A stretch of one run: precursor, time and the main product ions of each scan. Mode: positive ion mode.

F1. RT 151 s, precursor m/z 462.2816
strong (>30%): 445.262
medium (5-30%): 462.288 446.268 133.085
weak (<5%): 239.146

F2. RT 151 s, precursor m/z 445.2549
strong (>30%): 445.261 133.084
medium (5-30%): 283.172 265.145 239.149 189.111 177.111 101.060
weak (<5%): 443.233 429.243 427.242 401.228 348.012 341.226 340.197 332.085 328.182 295.170 280.978 280.933 278.895 251.181 251.149 247.123 233.110 232.086 227.122 221.137 215.125 205.121 191.128 189.148 147.071 146.093 136.078 89.060

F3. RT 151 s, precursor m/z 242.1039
strong (>30%): 174.071 167.062 145.050
medium (5-30%): 233.081 225.023 223.026 220.090 220.062 219.066 218.038 211.044 207.061 195.098 195.028 189.070 189.044 161.064 152.054 147.047 133.084 117.034

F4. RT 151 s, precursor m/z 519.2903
strong (>30%): 508.004 369.201 269.158 239.151 207.121 195.122 189.113 163.103 151.095 133.085 101.061
medium (5-30%): 516.265 490.717 487.139 451.999 442.484 433.473 416.874 413.231 405.925 368.090 351.194 343.109 326.203 313.189 303.167 295.171 290.897 251.148 245.138 242.152 234.147 219.122 177.111 145.084 89.060

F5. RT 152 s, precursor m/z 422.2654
strong (>30%): 411.159 378.975 375.144 373.222 367.208 364.659 335.128 321.209 314.860 311.351 295.933 280.164 274.849 268.157 268.085 265.147 258.150 208.127 190.011 177.111 167.115 159.095 112.108 95.060
medium (5-30%): 355.012 307.139 193.084

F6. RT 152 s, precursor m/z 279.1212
strong (>30%): 257.115 204.081 182.068 167.063
medium (5-30%): 263.076 251.074 249.057 245.085 237.061 236.055 233.070 226.093 225.057 224.919 219.052 217.968 213.084 211.093 207.051 205.088 193.041 192.150 191.083 189.080 183.078 173.066 166.081 158.091 158.061 154.056 147.048 145.051 132.075 114.049 87.108 86.095

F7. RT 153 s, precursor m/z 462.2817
strong (>30%): 445.264
medium (5-30%): 462.287 446.844 446.267 177.109 133.085 101.060
weak (<5%): 320.109 310.661 178.116 89.064

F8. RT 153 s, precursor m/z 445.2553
strong (>30%): 371.222 285.862 189.110 177.115 133.084 89.058
medium (5-30%): 443.207 427.854 420.088 385.222 357.135 346.160 319.157 300.165 278.172 277.164 261.146 255.031 251.153 237.043 236.144 233.139 232.896 213.095 207.113 202.114 195.130 184.132 179.115 171.149 168.106 131.070 130.067 127.075 103.061 101.059

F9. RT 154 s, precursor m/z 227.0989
strong (>30%): 227.103
medium (5-30%): 205.090 183.076 161.063
weak (<5%): 207.053 189.041

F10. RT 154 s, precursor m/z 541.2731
strong (>30%): 507.491 453.198 415.253
medium (5-30%): 538.304 538.158 522.224 507.320 475.172 457.189 455.241 454.208 453.325 451.140 416.259 410.176 322.127 321.113 277.098 248.032 233.072 214.082 205.120 203.100 182.074 133.084 130.154
weak (<5%): 416.070 295.986 294.063

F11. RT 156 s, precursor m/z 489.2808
strong (>30%): 453.198
medium (5-30%): 454.202 415.251 409.169 365.151 321.124 277.091 251.077 233.069 189.111 189.041 177.110 133.085
weak (<5%): 233.137 221.138 145.087 101.059 87.044

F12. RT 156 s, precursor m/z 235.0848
strong (>30%): 235.087 205.015 160.046 147.036 138.032
medium (5-30%): 232.999 222.018 212.067 208.023 204.070 204.001 189.977 184.136 181.063 178.999 159.043 138.991 130.976 114.965 105.067 89.065
weak (<5%): 213.224

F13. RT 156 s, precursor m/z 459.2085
strong (>30%): 459.212 439.209
medium (5-30%): 441.229 440.217 416.255 415.254 354.224 340.017 318.154 316.138 307.133 263.111 251.076 197.100 193.110 193.064 175.051 168.118 134.086
weak (<5%): 457.267 441.293 405.357 373.237 334.178 264.120 220.179 195.061 177.111 176.054 166.121 137.043 123.125

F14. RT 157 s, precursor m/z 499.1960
strong (>30%): 453.201
medium (5-30%): 497.237 481.205 454.205 448.307 446.871 439.126 439.004 409.165 394.955 369.203 341.150 337.102 317.849 299.923 280.128 279.093 278.119 277.091 277.076 259.091 255.110 251.077 234.071 233.063 223.138 189.042
weak (<5%): 499.202 425.041 348.837 348.348 347.119 271.838 256.145

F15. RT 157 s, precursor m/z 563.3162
strong (>30%): 239.149 207.122 190.113 177.109 133.087 89.058
medium (5-30%): 524.928 519.286 516.520 499.229 476.500 470.818 420.792 411.121 406.769 404.167 385.346 377.267 343.115 326.899 321.187 313.208 277.167 269.150 263.153 251.145 233.133 223.143 189.114 163.079 157.084 145.086 141.092 134.093 113.062 101.056

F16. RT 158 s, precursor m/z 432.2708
strong (>30%): 415.251
medium (5-30%): 416.259 177.109 133.085 89.059
weak (<5%): 239.149 221.138

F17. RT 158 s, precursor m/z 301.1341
strong (>30%): 283.176 248.108 233.106 226.095 211.086 204.078 201.047 189.077 155.043
medium (5-30%): 285.298 279.125 268.961 265.874 262.070 255.151 251.076 241.908 224.081 214.132 210.967 207.064 202.109 198.081 184.965 177.112 177.072 176.085 175.018 171.111 167.063 142.123 130.050 127.008 124.129 94.062 89.059

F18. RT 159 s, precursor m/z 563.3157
strong (>30%): 560.323 560.270 510.496 476.668 439.237 417.170 415.269 413.285 389.852 365.146 359.854 352.192 344.195 343.122 341.204 329.888 315.331 232.116 226.114 214.927 213.126 199.142 145.084 133.086 101.058
medium (5-30%): 452.082 427.096 424.183 412.139 407.898 259.152 229.075 215.125 196.127 191.027 89.060

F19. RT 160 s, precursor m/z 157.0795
strong (>30%): 157.082
medium (5-30%): 142.981 123.074 102.967 95.085 79.022
weak (<5%): 138.877

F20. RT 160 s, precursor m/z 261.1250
strong (>30%): 252.126 251.076 248.933 246.889 245.056 221.079 218.163 217.954 203.087 195.069 156.073
medium (5-30%): 189.042

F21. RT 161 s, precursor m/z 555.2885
strong (>30%): 555.296 323.154
medium (5-30%): 512.207 323.652
weak (<5%): 553.419 553.309 552.364 535.704 513.243 513.189 497.229 471.326 459.288 453.283 430.115 426.211 397.166 393.223 353.212 343.862 336.091 324.156 307.108 303.157 233.103 222.137 215.062 211.091 209.074 204.090 203.068 202.109 201.104 182.079 177.108 89.058

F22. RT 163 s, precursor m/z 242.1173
strong (>30%): 235.098 213.920 191.058 189.011 183.099 137.093 133.061
medium (5-30%): 175.088

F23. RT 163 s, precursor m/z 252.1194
strong (>30%): 234.949 219.079
medium (5-30%): 252.122 250.120 248.987 236.947 235.951 235.086 234.982 231.101 229.098 228.106 226.067 217.072 216.930 209.956 198.933 193.037 191.015 173.047 168.918 168.133 165.065 140.001 129.101 123.025 111.042
weak (<5%): 236.097

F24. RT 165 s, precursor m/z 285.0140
strong (>30%): 156.010
medium (5-30%): 157.014 108.044
weak (<5%): 219.042 158.005

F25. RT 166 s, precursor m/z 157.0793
strong (>30%): 157.083
medium (5-30%): 120.984 95.090
weak (<5%): 134.011 133.975

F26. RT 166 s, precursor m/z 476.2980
strong (>30%): 460.281 459.276 292.066
medium (5-30%): 473.746 473.280 461.285 459.367 456.800 449.192 440.908 425.826 424.098 417.179 414.272 408.833 407.165 400.227 372.887 354.134 353.835 348.144 342.865 331.398 331.111 324.236 292.910 291.960 283.174 267.134 251.148 223.956 181.047 177.107 116.068 89.084 89.059

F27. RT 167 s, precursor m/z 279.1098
strong (>30%): 257.101 249.041 205.012 204.068 182.056 138.032
medium (5-30%): 269.927 259.018 253.990 250.038 247.019 237.063 233.043 231.026 224.937 223.025 219.049 207.058 202.999 202.005 181.054 177.111 161.063 160.053 89.063

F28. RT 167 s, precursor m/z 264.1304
strong (>30%): 262.135 261.118 254.058 248.940 245.118 242.140 241.136 237.064 220.106 219.119 219.076 217.092 207.895 197.103 195.122 193.066 191.074 185.905 184.940 177.113 175.051 173.063 167.077 166.092 144.078 133.081 132.065 131.061 130.963 122.054 101.059 87.044

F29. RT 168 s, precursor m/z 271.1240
strong (>30%): 251.078 249.116 227.102
medium (5-30%): 259.084 252.951 250.114 240.119 234.076 233.069 225.067 218.099 207.051 205.093 196.082 189.043 183.077 161.066
weak (<5%): 253.113 215.057 174.074

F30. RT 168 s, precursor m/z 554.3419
strong (>30%): 552.264 505.166 498.133 487.736 484.573 466.862 465.229 455.514 434.772 429.880 403.221 384.863 379.874 370.878 355.212 292.157 273.997 207.056 184.133 183.145 181.043 160.052 158.116 145.085 112.108
medium (5-30%): 528.001 518.211 494.108 456.233 435.215 350.203 350.166 348.177 325.203 320.152 214.057

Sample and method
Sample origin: Homo sapiens
Instrument: maXis
This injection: material: facial skin swab; clinical group: healthy; method: C18 reverse phase, ESI positive, maXis; extract: ethanol-water 1:1
Study: Shiseido skin samples
